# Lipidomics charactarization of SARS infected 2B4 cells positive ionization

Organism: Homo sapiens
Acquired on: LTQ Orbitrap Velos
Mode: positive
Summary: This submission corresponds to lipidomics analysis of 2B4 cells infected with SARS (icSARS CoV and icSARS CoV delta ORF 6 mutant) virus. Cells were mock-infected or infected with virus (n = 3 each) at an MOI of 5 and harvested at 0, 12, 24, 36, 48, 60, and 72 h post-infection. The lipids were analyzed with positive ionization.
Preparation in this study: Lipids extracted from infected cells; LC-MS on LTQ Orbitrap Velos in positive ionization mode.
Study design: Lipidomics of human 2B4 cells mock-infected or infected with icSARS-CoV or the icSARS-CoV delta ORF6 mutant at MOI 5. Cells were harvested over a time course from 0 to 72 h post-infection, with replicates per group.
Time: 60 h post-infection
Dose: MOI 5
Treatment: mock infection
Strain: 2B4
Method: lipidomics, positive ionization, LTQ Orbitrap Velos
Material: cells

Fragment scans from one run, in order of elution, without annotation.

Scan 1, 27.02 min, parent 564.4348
546.4791[100%]; 270.2311[59%]; 547.3648[11%]; 518.4094[6%]; 508.3822[6%]; 321.2449[5%]

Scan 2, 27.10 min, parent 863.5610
678.5985[100%]; 845.6342[66%]; 652.5618[40%]; 511.4052[32%]; 603.5399[31%]; 510.4752[29%]; 649.6259[12%]; 819.7623[12%]; 677.5509[9%]; 184.0372[7%]; 834.6046[7%]; 827.6987[6%]; 651.6673[6%]; 539.3530[5%]

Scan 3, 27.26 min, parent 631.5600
346.2885[100%]; 345.2927[70%]; 290.2314[25%]; 289.2387[25%]; 342.3052[22%]; 556.5693[22%]; 267.2373[21%]; 347.2945[20%]; 163.0972[18%]; 341.3103[17%]; 268.2307[16%]; 271.2178[16%]; 272.2241[16%]; 343.3069[13%]

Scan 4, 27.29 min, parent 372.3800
316.3050[100%]; 356.0718[35%]; 298.3200[12%]

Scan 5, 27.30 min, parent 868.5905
850.6658[100%]; 683.7037[22%]; 454.4009[19%]; 184.0135[14%]; 832.7335[12%]; 627.6050[8%]; 851.5858[8%]; 508.4036[7%]; 564.3104[6%]; 628.6052[6%]; 770.6760[5%]; 600.4041[5%]; 523.5463[4%]; 544.4656[4%]

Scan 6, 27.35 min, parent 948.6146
930.7996[100%]; 948.6067[94%]; 629.7070[69%]; 931.7537[55%]; 688.7178[51%]; 819.5786[43%]; 821.9195[26%]; 901.6735[20%]; 912.6547[18%]; 857.5795[16%]; 891.9781[15%]; 913.7284[14%]; 687.3567[14%]; 801.6257[14%]

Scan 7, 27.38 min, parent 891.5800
631.5978[100%]; 873.5821[45%]; 630.6054[32%]; 629.6876[20%]; 706.6442[9%]; 862.6299[9%]; 874.5491[6%]; 856.5836[5%]; 567.3066[4%]; 649.6690[4%]; 539.4219[4%]; 345.2344[4%]

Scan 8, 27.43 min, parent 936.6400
751.4654[100%]; 750.5294[54%]; 676.5651[35%]; 695.4022[31%]; 733.4951[26%]; 694.4131[23%]; 807.5656[21%]; 901.7570[19%]; 789.5285[16%]; 732.5034[15%]; 749.5289[12%]; 845.6125[11%]; 806.6714[9%]; 863.7380[8%]

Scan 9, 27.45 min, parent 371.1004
285.0089[100%]; 355.0690[18%]; 91.0573[16%]; 268.9780[8%]; 299.0609[6%]; 266.9990[4%]

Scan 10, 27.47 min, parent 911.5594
651.5607[100%]; 282.9445[48%]; 629.5865[24%]; 669.5482[6%]

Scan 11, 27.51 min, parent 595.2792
578.2680[100%]; 239.1998[40%]; 322.0004[30%]; 577.5543[11%]

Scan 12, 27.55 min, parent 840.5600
655.5963[100%]; 654.6249[18%]; 653.6155[11%]; 822.6356[6%]

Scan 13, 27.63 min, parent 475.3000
363.1980[100%]; 362.1953[64%]; 307.1092[45%]; 419.2680[30%]; 419.2231[19%]; 418.2569[11%]; 306.1339[10%]; 361.1913[9%]; 251.0460[6%]

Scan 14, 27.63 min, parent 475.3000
419.2489[100%]; 418.2877[13%]; 363.1846[10%]

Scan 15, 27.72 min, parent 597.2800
580.3588[100%]; 579.6887[43%]; 239.1813[28%]; 323.9965[17%]; 541.3044[16%]; 240.2112[7%]; 241.2438[7%]; 322.0130[6%]; 550.5822[6%]; 323.0412[5%]; 551.4661[5%]; 270.2380[4%]; 578.6348[4%]

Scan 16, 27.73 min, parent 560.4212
504.3521[100%]; 542.4543[90%]; 543.4355[39%]; 500.5147[13%]; 501.4494[10%]; 524.4692[10%]; 458.2962[9%]; 525.3531[9%]; 503.3259[8%]; 518.3873[8%]; 251.1467[7%]; 551.8096[7%]; 417.2294[7%]; 514.4600[7%]

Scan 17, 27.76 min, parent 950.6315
765.3622[100%]; 709.3213[98%]; 653.2790[35%]; 747.4460[21%]; 821.3713[12%]; 691.3481[11%]; 803.4982[9%]; 597.3548[8%]; 859.5657[5%]

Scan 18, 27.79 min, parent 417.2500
361.1919[100%]; 305.1299[36%]; 417.2534[14%]; 107.0491[7%]

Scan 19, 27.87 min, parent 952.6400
767.4448[100%]; 711.4171[82%]; 710.4304[67%]; 766.5209[60%]; 654.3671[28%]; 655.3610[24%]; 749.4692[23%]; 692.5372[21%]; 709.4510[18%]; 748.4772[13%]; 765.4779[12%]; 693.4410[11%]; 823.4823[11%]; 653.3923[10%]

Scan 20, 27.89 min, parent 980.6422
841.5966[100%]; 897.6595[93%]; 785.5397[56%]; 803.4760[45%]; 859.5223[42%]; 259.1363[23%]; 915.6909[19%]; 747.5566[14%]; 639.5124[11%]; 637.5415[10%]; 962.6878[8%]; 931.7961[8%]; 691.4639[6%]; 583.4898[5%]

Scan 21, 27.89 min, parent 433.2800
433.2833[100%]; 397.3069[51%]; 363.2054[36%]; 377.1870[11%]; 321.1248[11%]; 327.2288[10%]; 315.2287[4%]; 265.0620[3%]; 351.2052[2%]

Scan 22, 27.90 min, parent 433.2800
377.1996[100%]; 363.1913[29%]; 397.3071[20%]; 415.3130[5%]

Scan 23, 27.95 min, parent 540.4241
270.2468[100%]; 523.4276[10%]; 494.4412[10%]; 522.4722[7%]; 297.1171[7%]

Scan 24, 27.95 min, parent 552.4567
552.4619[100%]; 298.3102[19%]; 534.4512[12%]; 342.2271[6%]; 195.1378[4%]; 133.0857[3%]; 281.1746[2%]; 316.3204[2%]; 324.2165[2%]; 270.2783[1%]; 177.1119[1%]; 225.1115[1%]

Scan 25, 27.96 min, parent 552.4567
535.4796[100%]; 534.5115[34%]; 298.2886[29%]; 342.2163[4%]

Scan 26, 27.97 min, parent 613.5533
269.1860[100%]; 327.2649[69%]; 203.1001[35%]; 557.3380[31%]; 595.4226[29%]; 309.2537[25%]; 287.2151[24%]; 381.3166[18%]; 271.2048[16%]; 171.0690[12%]; 253.3041[11%]; 199.1380[10%]; 596.4049[9%]; 343.2283[9%]

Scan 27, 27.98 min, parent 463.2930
363.2017[100%]; 427.3359[82%]; 445.3309[18%]; 433.2893[13%]; 407.2498[9%]

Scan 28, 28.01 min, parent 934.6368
749.3924[100%]; 693.4187[28%]; 731.4387[27%]; 787.6087[17%]; 805.5181[17%]; 899.6498[14%]; 527.4098[8%]; 843.6229[8%]; 861.5478[6%]; 637.3976[6%]; 674.8340[5%]; 675.5287[4%]

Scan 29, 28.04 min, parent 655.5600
371.2905[100%]; 341.2917[91%]; 267.2299[29%]; 203.1398[29%]; 297.2187[28%]; 599.4194[27%]; 315.2296[22%]; 201.1239[22%]; 637.5280[21%]; 342.2961[21%]; 215.1235[21%]; 145.0446[19%]; 171.0686[17%]; 581.5304[17%]

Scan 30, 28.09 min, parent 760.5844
184.0011[100%]; 522.3735[23%]; 575.5338[12%]; 742.6548[8%]
